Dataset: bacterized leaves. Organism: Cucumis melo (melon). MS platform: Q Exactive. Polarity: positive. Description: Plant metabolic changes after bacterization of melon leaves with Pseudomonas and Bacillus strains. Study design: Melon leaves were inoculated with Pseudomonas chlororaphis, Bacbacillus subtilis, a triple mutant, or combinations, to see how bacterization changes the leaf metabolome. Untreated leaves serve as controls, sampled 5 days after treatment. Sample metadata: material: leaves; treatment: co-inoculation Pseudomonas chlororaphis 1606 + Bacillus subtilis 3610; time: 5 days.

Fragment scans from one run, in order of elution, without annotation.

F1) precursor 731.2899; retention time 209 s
[179.056, 29]
[234.074, 75]
[317.091, 15]
[330.098, 25]
[331.105, 6]
[345.121, 25]
[361.080, 100]
[389.114, 17]
[421.137, 20]
[422.145, 15]
[578.211, 16]
[667.237, 17]
[699.262, 32]
[731.291, 59]

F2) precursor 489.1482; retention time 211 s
[269.091, 10]
[273.123, 13]
[295.105, 11]
[317.114, 10]
[337.116, 51]
[349.081, 20]
[353.112, 32]
[369.143, 100]
[381.106, 61]
[385.138, 17]
[401.168, 50]
[413.133, 34]
[457.120, 38]
[489.155, 27]

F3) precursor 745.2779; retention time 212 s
[248.090, 31]
[314.063, 26]
[329.088, 35]
[391.174, 10]
[405.106, 29]
[542.153, 27]
[542.245, 16]
[562.184, 19]
[574.182, 100]
[588.190, 34]
[589.204, 31]
[597.304, 39]
[641.294, 31]
[701.316, 42]

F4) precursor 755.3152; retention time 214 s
[152.071, 18]
[182.082, 44]
[194.082, 100]
[212.092, 94]
[267.114, 20]
[295.108, 45]
[301.118, 33]
[319.129, 31]
[323.103, 34]
[325.118, 50]
[327.134, 20]
[355.129, 79]
[357.145, 57]
[387.156, 23]

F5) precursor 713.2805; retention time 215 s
[163.039, 4]
[200.884, 3]
[258.912, 4]
[281.165, 3]
[305.110, 3]
[361.137, 3]
[510.164, 15]
[524.183, 8]
[542.191, 100]
[556.204, 5]
[713.281, 66]

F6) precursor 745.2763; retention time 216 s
[179.056, 27]
[248.089, 25]
[314.063, 35]
[329.086, 35]
[332.077, 26]
[390.084, 55]
[391.091, 66]
[422.109, 53]
[423.117, 44]
[574.180, 100]
[578.176, 81]
[588.192, 34]
[589.202, 28]
[701.315, 29]

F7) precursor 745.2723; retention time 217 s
[179.055, 17]
[248.090, 34]
[314.064, 18]
[329.088, 38]
[346.092, 18]
[390.083, 44]
[391.091, 53]
[422.108, 47]
[423.118, 49]
[574.181, 100]
[578.174, 88]
[588.196, 31]
[597.303, 16]
[701.311, 36]

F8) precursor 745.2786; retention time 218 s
[314.063, 17]
[329.090, 16]
[390.083, 14]
[391.091, 15]
[422.109, 17]
[542.152, 16]
[542.247, 40]
[574.183, 87]
[578.175, 15]
[588.192, 15]
[589.207, 14]
[597.303, 85]
[641.292, 59]
[701.316, 100]

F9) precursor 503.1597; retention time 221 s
[89.060, 20]
[255.157, 9]
[295.105, 7]
[325.115, 8]
[351.095, 8]
[379.091, 7]
[407.085, 7]
[411.118, 10]
[417.211, 30]
[439.111, 39]
[443.143, 10]
[457.123, 18]
[459.221, 100]
[471.138, 49]

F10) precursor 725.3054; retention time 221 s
[162.056, 13]
[233.092, 12]
[290.102, 11]
[304.118, 26]
[315.135, 10]
[342.122, 9]
[343.129, 13]
[357.146, 17]
[374.148, 9]
[375.155, 9]
[389.172, 30]
[536.203, 100]
[568.230, 30]
[569.238, 51]

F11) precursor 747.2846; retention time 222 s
[204.063, 5]
[364.104, 14]
[365.111, 20]
[379.129, 28]
[397.139, 17]
[411.154, 100]
[439.109, 5]
[440.114, 8]
[443.998, 4]
[471.142, 5]
[472.140, 7]
[568.227, 8]
[576.195, 23]
[590.215, 16]

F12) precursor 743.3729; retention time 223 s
[273.111, 2]
[351.142, 22]
[389.159, 2]
[525.210, 6]
[539.225, 4]
[540.232, 11]
[595.288, 23]
[639.278, 16]
[683.342, 100]
[699.300, 24]
[743.364, 40]

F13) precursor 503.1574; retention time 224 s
[311.100, 8]
[325.115, 7]
[340.101, 7]
[351.096, 8]
[352.104, 9]
[371.123, 8]
[379.088, 8]
[407.084, 11]
[411.116, 24]
[439.111, 59]
[457.123, 34]
[459.221, 9]
[471.137, 83]
[503.163, 100]

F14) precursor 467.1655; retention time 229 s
[255.076, 18]
[257.092, 24]
[273.089, 14]
[299.102, 9]
[301.082, 9]
[315.098, 100]
[316.106, 20]
[317.114, 12]
[329.114, 18]
[343.093, 47]
[343.131, 21]
[371.124, 21]
[403.108, 37]
[403.159, 11]

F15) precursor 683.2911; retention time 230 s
[185.115, 8]
[213.110, 40]
[329.157, 15]
[347.169, 15]
[401.179, 7]
[460.543, 6]
[465.210, 33]
[479.225, 27]
[480.234, 37]
[492.275, 5]
[535.289, 67]
[579.278, 62]
[639.302, 90]
[683.290, 100]

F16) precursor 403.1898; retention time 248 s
[120.081, 3]
[148.076, 7]
[172.040, 22]
[204.066, 100]
[251.118, 3]
[255.113, 9]
[279.114, 4]
[283.108, 5]
[311.103, 4]
[311.139, 16]
[339.135, 41]
[343.128, 2]
[371.119, 4]
[371.161, 3]

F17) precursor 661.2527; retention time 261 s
[472.175, 17]
[531.226, 6]
[559.218, 52]
[579.199, 2]
[587.212, 11]
[619.241, 100]
[661.252, 50]

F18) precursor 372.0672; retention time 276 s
[98.984, 100]
[174.993, 35]
[176.989, 3]
[251.000, 20]
[327.009, 3]

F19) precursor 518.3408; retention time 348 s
[119.086, 3]
[169.061, 4]
[196.965, 3]
[263.046, 22]
[319.110, 38]
[375.173, 100]
[431.235, 50]
[472.277, 3]
[487.298, 30]
[518.337, 6]

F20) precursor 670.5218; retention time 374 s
[111.044, 2]
[119.086, 100]
[137.060, 9]
[203.179, 2]
[277.179, 14]
[295.192, 2]
[313.272, 10]
[351.216, 3]
[589.446, 11]

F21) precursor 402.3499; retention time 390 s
[83.086, 4]
[97.101, 3]
[108.057, 4]
[121.065, 4]
[136.052, 30]
[137.060, 69]
[138.068, 44]
[149.096, 3]
[150.068, 17]
[163.075, 13]
[177.091, 86]
[191.107, 4]
[192.115, 4]
[402.350, 100]

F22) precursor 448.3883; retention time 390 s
[83.086, 2]
[85.101, 2]
[137.060, 5]
[153.055, 68]
[164.083, 37]
[165.091, 80]
[175.113, 2]
[177.090, 2]
[179.070, 7]
[193.086, 16]
[205.122, 14]
[207.102, 7]
[417.337, 32]
[430.381, 100]

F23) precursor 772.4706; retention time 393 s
[81.070, 7]
[111.044, 8]
[137.060, 72]
[147.117, 5]
[199.848, 5]
[203.180, 16]
[231.175, 17]
[249.184, 7]
[277.180, 84]
[295.191, 25]
[322.321, 4]
[584.001, 4]
[611.431, 100]
[643.458, 38]

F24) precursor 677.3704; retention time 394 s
[137.150, 2]
[151.021, 2]
[178.016, 2]
[241.139, 2]
[305.247, 4]
[347.260, 4]
[451.125, 3]
[460.225, 3]
[547.269, 5]
[605.273, 2]
[606.286, 12]
[617.350, 18]
[648.326, 3]
[677.371, 100]

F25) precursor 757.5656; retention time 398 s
[86.097, 14]
[125.000, 8]
[137.060, 2]
[184.074, 100]
[185.078, 12]

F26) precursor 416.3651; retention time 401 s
[122.073, 3]
[123.081, 3]
[135.081, 2]
[150.068, 22]
[151.076, 100]
[152.084, 10]
[163.076, 3]
[164.084, 3]
[177.092, 5]
[191.107, 27]
[205.122, 2]
[416.366, 82]

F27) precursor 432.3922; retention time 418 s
[121.065, 1]
[136.088, 3]
[137.095, 1]
[138.100, 1]
[164.084, 18]
[165.091, 44]
[166.095, 41]
[167.097, 20]
[205.123, 4]
[206.126, 4]
[207.129, 5]
[432.388, 100]

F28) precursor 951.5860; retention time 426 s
[148.001, 4]
[265.134, 15]
[267.149, 5]
[297.124, 5]
[301.121, 5]
[325.156, 19]
[411.764, 5]
[535.235, 12]
[595.255, 25]
[605.239, 5]
[613.267, 35]
[641.263, 100]
[919.563, 27]
[933.477, 4]

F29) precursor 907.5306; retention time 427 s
[285.815, 3]
[409.200, 3]
[441.190, 4]
[467.172, 4]
[495.167, 11]
[496.172, 11]
[520.014, 3]
[541.207, 5]
[553.214, 3]
[569.204, 100]
[597.200, 16]
[628.218, 17]
[629.222, 32]

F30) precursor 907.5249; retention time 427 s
[441.194, 6]
[495.167, 12]
[496.171, 11]
[541.210, 14]
[569.204, 100]
[596.189, 2]
[597.196, 20]
[615.213, 2]
[628.218, 20]
[629.224, 39]

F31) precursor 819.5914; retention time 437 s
[136.857, 5]
[164.022, 6]
[265.945, 6]
[363.193, 13]
[372.700, 6]
[381.276, 9]
[395.217, 8]
[431.256, 8]
[445.272, 6]
[463.278, 6]
[567.382, 9]
[775.576, 7]
[801.586, 59]
[819.592, 100]

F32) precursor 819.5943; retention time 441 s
[112.839, 5]
[134.981, 7]
[295.132, 12]
[313.215, 8]
[336.100, 5]
[346.335, 5]
[363.194, 11]
[443.175, 7]
[509.505, 8]
[515.313, 19]
[517.505, 5]
[689.508, 7]
[801.580, 34]
[819.593, 100]

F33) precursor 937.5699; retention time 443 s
[253.134, 39]
[389.175, 8]
[400.167, 22]
[404.198, 91]
[432.192, 10]
[460.185, 8]
[492.214, 100]
[493.190, 8]
[523.236, 29]
[549.213, 7]
[599.252, 28]
[627.245, 100]
[659.267, 55]
[758.211, 7]
